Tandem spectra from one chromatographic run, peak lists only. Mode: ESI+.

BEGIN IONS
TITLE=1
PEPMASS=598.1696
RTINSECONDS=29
140.0168 38
141.0202 4
152.0713 12
153.0746 4
166.0332 3
174.0535 21
175.0566 3
182.0281 100
183.0310 10
184.0244 4
208.0436 46
209.0478 5
225.0711 20
226.0729 3
229.0655 3
232.0300 5
234.0261 5
254.0111 8
254.0488 20
269.9778 7
271.0760 88
272.0788 13
273.0713 5
287.9857 8
305.9958 4
350.0853 44
351.0876 8
421.0371 2
END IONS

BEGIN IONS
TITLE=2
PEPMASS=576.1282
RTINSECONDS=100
105.0338 12
174.0229 43
180.0664 6
192.0340 46
193.0365 4
210.0455 34
218.0135 77
219.0169 9
224.0280 6
228.0551 8
236.0239 90
237.0268 8
254.0343 74
255.0360 6
272.0444 11
309.0930 22
327.1026 38
328.1067 12
345.1124 19
353.0836 16
358.0604 6
371.0910 11
397.0716 100
398.0741 23
399.0736 6
415.0815 71
416.0828 12
510.0517 5
END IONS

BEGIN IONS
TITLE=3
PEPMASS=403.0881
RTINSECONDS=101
105.0334 12
153.0218 2
174.0228 2
179.0044 2
198.0537 2
215.0235 2
223.0932 2
224.0302 100
225.0319 12
242.0390 2
282.0710 2
295.1026 8
296.1045 2
300.0869 2
339.0909 3
383.0824 2
END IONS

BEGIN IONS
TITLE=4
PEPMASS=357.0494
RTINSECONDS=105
105.0339 100
140.0151 5
153.0954 5
167.0376 5
174.0130 41
180.0677 34
181.0972 11
192.0419 5
228.0047 20
238.0529 7
240.0015 5
246.0208 10
357.0494 5
END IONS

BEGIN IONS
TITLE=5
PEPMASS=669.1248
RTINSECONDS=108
174.0142 100
175.0177 12
228.0075 12
335.0679 28
351.0338 4
357.0515 40
358.0501 13
622.0229 5
END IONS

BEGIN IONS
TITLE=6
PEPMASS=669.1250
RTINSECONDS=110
174.0144 100
175.0159 11
206.0247 3
228.0074 6
335.0679 26
336.0688 3
354.1681 3
357.0508 29
358.0642 6
622.0274 4
END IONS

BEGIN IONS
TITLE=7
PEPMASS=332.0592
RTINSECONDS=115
97.9903 6
108.0465 4
130.0504 9
140.0169 72
141.0186 7
142.0264 6
145.0301 11
149.0048 7
149.0596 30
152.0328 13
166.0327 97
167.0331 7
182.0278 27
204.0094 30
205.0079 4
206.0273 18
208.0440 100
209.0460 9
210.0349 5
221.9904 21
229.0631 8
240.0020 18
247.0517 21
248.0363 47
253.0686 4
258.0123 14
271.0789 7
293.0593 21
END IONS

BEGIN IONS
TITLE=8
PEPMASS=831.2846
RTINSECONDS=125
259.0755 43
260.0839 7
277.0882 33
278.0926 8
287.1021 7
309.0842 53
344.1270 27
345.1274 10
377.1178 7
462.1706 13
479.1991 25
480.1980 7
523.1854 28
567.1776 100
568.1796 39
569.1678 6
589.1627 7
595.1723 8
605.1339 5
644.0073 5
END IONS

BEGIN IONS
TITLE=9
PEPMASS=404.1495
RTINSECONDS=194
123.0547 4
136.0511 3
148.0518 36
148.0856 6
162.0670 4
164.0821 6
166.0621 14
176.0819 100
177.0855 10
182.0616 5
183.0457 4
192.0788 3
194.0919 42
205.1090 39
206.1133 5
210.0565 7
210.0885 20
211.0945 4
225.0775 15
227.1261 56
228.1313 9
229.0836 6
251.0974 5
294.1004 12
372.1251 16
374.1221 5
390.1670 8
404.1509 10
END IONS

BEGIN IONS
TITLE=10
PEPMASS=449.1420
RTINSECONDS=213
123.0435 1
147.0440 14
148.0481 4
153.0186 37
154.0228 4
161.1347 1
179.0374 1
199.0208 3
203.0714 5
221.1504 1
222.1569 1
235.1295 1
273.0764 100
273.1086 18
274.0800 19
274.1171 2
274.1445 4
275.0818 2
275.1673 1
449.1418 8
END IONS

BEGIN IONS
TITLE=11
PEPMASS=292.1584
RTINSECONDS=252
107.0836 4
115.0541 35
116.0605 4
135.0823 4
143.0501 42
144.0498 7
171.0453 29
173.0608 17
185.0595 4
201.0559 100
202.0567 6
232.1450 7
END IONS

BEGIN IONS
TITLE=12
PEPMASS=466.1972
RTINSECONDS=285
121.1018 2
161.1304 2
173.1333 2
187.1486 2
199.0222 3
199.1520 2
209.1189 31
210.1207 32
211.1244 3
251.1285 6
252.1296 8
253.1309 6
287.1602 2
291.1201 100
292.1216 19
297.1260 5
319.2433 3
324.2636 2
333.2201 3
343.1359 2
369.2362 3
388.1635 3
405.2635 6
406.1721 9
407.1835 3
412.2887 2
452.2775 4
466.1964 13
END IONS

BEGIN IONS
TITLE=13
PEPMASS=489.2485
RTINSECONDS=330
81.0685 2
95.0864 3
133.1021 3
193.1233 6
201.0922 3
207.1398 2
217.1239 12
218.1290 2
219.1395 1
231.1390 3
233.1556 3
245.1583 3
257.1532 4
271.1711 7
272.1773 1
309.1879 1
313.2173 100
314.2209 21
315.2227 3
323.2002 4
324.2052 3
325.2201 9
326.2214 3
337.2167 2
338.2173 1
453.2344 1
471.2372 3
489.2501 6
END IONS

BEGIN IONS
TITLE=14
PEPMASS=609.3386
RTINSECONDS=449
607.3231 90
607.4187 2
609.3382 100
END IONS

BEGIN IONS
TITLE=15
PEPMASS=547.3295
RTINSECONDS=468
158.9641 3
263.0464 8
319.1103 37
320.1057 4
375.1127 3
375.1724 100
376.1753 24
377.1767 4
431.2339 40
432.2341 11
487.2957 11
488.2974 3
509.2791 28
510.2828 7
END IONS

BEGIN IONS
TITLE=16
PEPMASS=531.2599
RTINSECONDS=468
80.9505 3
319.1056 4
375.1721 13
431.2324 5
531.2634 100
END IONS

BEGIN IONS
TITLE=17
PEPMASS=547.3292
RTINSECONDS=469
263.0479 7
319.1088 28
320.1147 3
375.1725 100
376.1766 27
377.1787 3
431.2338 26
432.2403 9
487.2971 14
488.2982 5
489.3044 4
509.2796 23
510.2809 12
END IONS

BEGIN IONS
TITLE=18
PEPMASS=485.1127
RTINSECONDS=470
263.0478 29
264.0511 4
319.1108 62
320.1098 6
375.1734 100
376.1748 13
393.1805 2
431.2343 10
485.1134 32
END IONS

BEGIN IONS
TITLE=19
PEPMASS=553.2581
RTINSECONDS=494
80.9483 4
419.1861 8
471.3720 9
472.3720 4
550.6295 47
551.6297 20
553.2573 100
END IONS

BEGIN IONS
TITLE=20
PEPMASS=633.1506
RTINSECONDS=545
80.9474 1
223.0634 2
224.0657 1
225.0636 1
226.0603 1
268.9955 1
282.0500 1
283.0489 1
285.0129 1
286.0088 1
287.0080 1
299.0630 1
300.0722 1
301.0637 1
355.0696 2
356.0735 2
357.0677 3
358.0681 1
633.1506 100
END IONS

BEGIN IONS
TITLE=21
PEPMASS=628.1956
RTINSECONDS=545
73.0470 10
149.0448 5
207.0338 8
223.0648 54
224.0653 9
225.0455 22
266.9998 17
268.0025 4
281.0522 22
282.0545 6
285.0110 34
286.0117 7
287.0091 5
299.0618 33
300.0619 5
301.0638 4
341.0163 7
342.0237 4
355.0728 100
356.0706 29
357.0689 20
359.0299 14
360.0324 11
371.1048 20
372.1028 9
373.0929 5
429.0904 7
430.0930 6
END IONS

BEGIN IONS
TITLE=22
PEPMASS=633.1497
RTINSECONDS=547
184.8904 1
223.0622 2
300.0656 2
357.0663 5
633.1496 100
END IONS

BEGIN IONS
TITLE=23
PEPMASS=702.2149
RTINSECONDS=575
147.0659 5
149.0461 13
223.0636 31
224.0668 10
225.0464 10
267.0019 9
281.0543 19
282.0566 7
285.0114 23
297.0814 12
299.0628 25
300.0657 9
341.0183 22
342.0207 6
343.0183 6
355.0709 100
356.0708 35
357.0683 16
359.0295 28
360.0331 6
361.0276 9
371.1006 19
372.1021 9
373.0959 5
429.0898 25
430.0857 7
431.0808 6
445.1215 6
END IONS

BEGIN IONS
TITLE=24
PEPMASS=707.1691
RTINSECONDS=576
149.0459 1
167.0576 1
223.0641 1
224.0643 1
225.0599 1
267.0002 1
281.0529 1
283.0560 1
285.0118 1
286.0125 1
299.0623 2
301.0566 1
341.0243 1
343.0169 1
355.0703 2
356.0739 2
357.0672 3
358.0685 1
360.0305 1
371.0980 1
372.1038 1
373.1068 1
429.0877 1
432.0786 1
707.1682 100
END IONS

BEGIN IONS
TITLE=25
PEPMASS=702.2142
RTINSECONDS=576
73.0454 10
149.0440 8
167.0555 6
207.0352 7
208.0360 6
223.0642 29
225.0462 8
267.0011 21
268.0042 6
281.0520 31
285.0140 31
299.0651 53
341.0199 26
342.0173 9
355.0712 100
356.0716 27
357.0666 21
359.0318 28
360.0280 7
361.0306 12
371.1042 41
372.1009 13
373.0971 9
429.0888 25
430.0874 12
431.0921 11
445.1264 10
447.1185 7
END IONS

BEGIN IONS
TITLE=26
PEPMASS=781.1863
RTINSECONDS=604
223.0650 4
224.0647 3
225.0487 2
281.0514 3
282.0528 2
283.0503 3
285.0114 3
286.0119 2
287.0065 2
299.0608 5
300.0660 2
301.0626 3
341.0155 3
343.0179 3
355.0717 11
356.0721 9
357.0685 10
358.0697 3
359.0313 3
360.0290 2
361.0259 3
371.1010 3
373.0995 4
429.0957 2
430.0895 2
431.0838 3
447.1135 2
781.1867 100
END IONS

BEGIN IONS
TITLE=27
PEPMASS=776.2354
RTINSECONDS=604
147.0657 5
149.0439 6
223.0644 29
224.0637 8
225.0398 7
267.0009 10
281.0515 22
285.0110 14
286.0081 5
297.0830 11
299.0632 29
300.0630 7
341.0198 22
342.0209 6
355.0710 100
356.0726 30
357.0663 21
359.0305 25
360.0257 7
361.0287 7
371.1008 28
372.1001 13
373.0960 7
415.0341 5
429.0888 22
430.0885 11
431.0931 6
445.1207 8
END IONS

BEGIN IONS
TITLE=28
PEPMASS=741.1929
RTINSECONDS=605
73.0478 11
147.0655 30
149.0454 35
167.0562 15
221.0852 20
222.0862 8
225.0446 17
239.0942 26
281.0507 61
282.0532 13
285.0128 13
299.0629 100
300.0616 17
301.0621 11
326.9653 13
341.0188 33
343.0101 11
344.9780 14
355.0700 31
356.0795 9
359.0280 38
360.0320 8
361.0259 7
415.0357 25
416.0339 16
417.0374 9
429.0871 16
503.1058 10
END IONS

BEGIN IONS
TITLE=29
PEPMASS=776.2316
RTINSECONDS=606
73.0471 6
147.0660 10
149.0471 7
223.0644 20
224.0666 6
225.0468 5
267.0024 16
281.0518 17
282.0531 8
285.0101 9
286.0110 7
297.0792 8
299.0643 31
300.0620 7
341.0175 24
355.0706 100
356.0707 30
357.0722 18
359.0318 30
360.0307 9
361.0322 6
371.0995 28
372.1047 6
373.0932 7
416.0356 6
429.0914 25
432.0867 5
445.1189 13
END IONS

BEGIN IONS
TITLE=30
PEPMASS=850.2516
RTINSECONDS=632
149.0439 5
223.0648 20
225.0471 5
239.0966 4
266.9989 6
281.0521 16
285.0103 12
297.0850 11
299.0639 23
300.0638 5
341.0208 14
342.0182 4
355.0709 100
356.0717 31
357.0664 15
358.0687 5
359.0307 20
360.0296 10
361.0293 5
371.1010 35
372.1021 11
373.0955 7
415.0385 4
429.0892 26
430.0912 11
431.0869 6
445.1228 12
446.1204 5
END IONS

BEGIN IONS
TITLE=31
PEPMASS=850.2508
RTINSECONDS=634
73.0461 5
149.0464 8
167.0566 4
223.0651 21
224.0662 5
225.0462 7
267.0007 7
281.0523 17
282.0507 4
285.0111 15
297.0838 9
299.0638 25
300.0656 6
341.0189 17
342.0189 5
355.0718 100
356.0711 33
357.0689 22
359.0294 26
360.0305 8
371.1014 35
372.1038 10
373.0982 8
429.0893 21
430.0895 9
431.0880 8
445.1236 9
446.1161 5
END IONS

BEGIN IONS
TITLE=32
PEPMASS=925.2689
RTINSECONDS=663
223.0639 17
225.0449 4
267.0002 6
281.0530 13
285.0102 10
297.0840 8
299.0625 19
300.0645 4
341.0174 13
342.0186 6
355.0703 100
356.0710 29
357.0685 21
358.0681 6
359.0283 28
360.0295 7
361.0263 5
371.1015 48
372.1012 16
373.0975 10
415.0352 6
429.0887 31
430.0911 14
431.0863 8
445.1220 18
446.1187 7
447.1180 5
503.1094 5
END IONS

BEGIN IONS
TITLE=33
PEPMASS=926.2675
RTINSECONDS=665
223.0634 15
225.0467 10
239.0943 5
266.9989 7
281.0500 14
285.0107 11
286.0129 4
297.0818 6
299.0630 18
300.0595 5
301.0651 5
341.0197 17
343.0204 6
355.0704 100
356.0721 30
357.0730 18
358.0702 5
359.0304 19
360.0297 12
371.1017 48
372.1010 15
373.0990 8
415.0388 8
429.0872 27
430.0921 11
431.0887 8
445.1204 8
446.1187 6
END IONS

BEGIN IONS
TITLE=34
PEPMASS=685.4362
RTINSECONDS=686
683.4258 2
685.4359 100
END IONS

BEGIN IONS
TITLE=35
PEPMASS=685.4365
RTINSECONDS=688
129.9862 1
685.4369 100
END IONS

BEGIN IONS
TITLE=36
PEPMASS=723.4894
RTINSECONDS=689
90.9767 1
216.9232 2
390.9578 1
439.2030 2
495.2672 12
496.2659 3
551.3286 11
552.3348 4
607.3925 9
608.3939 4
663.4506 4
664.4580 1
685.4371 100
686.4394 30
687.4431 5
688.4396 1
721.1729 1
END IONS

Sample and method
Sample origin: Homo sapiens
Mass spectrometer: maXis
Preparation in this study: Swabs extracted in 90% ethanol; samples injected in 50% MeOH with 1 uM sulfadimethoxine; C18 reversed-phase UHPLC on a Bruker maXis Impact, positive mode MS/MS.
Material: urine
Clinical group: pregnant
Treatment: before probiotic supplement
Method: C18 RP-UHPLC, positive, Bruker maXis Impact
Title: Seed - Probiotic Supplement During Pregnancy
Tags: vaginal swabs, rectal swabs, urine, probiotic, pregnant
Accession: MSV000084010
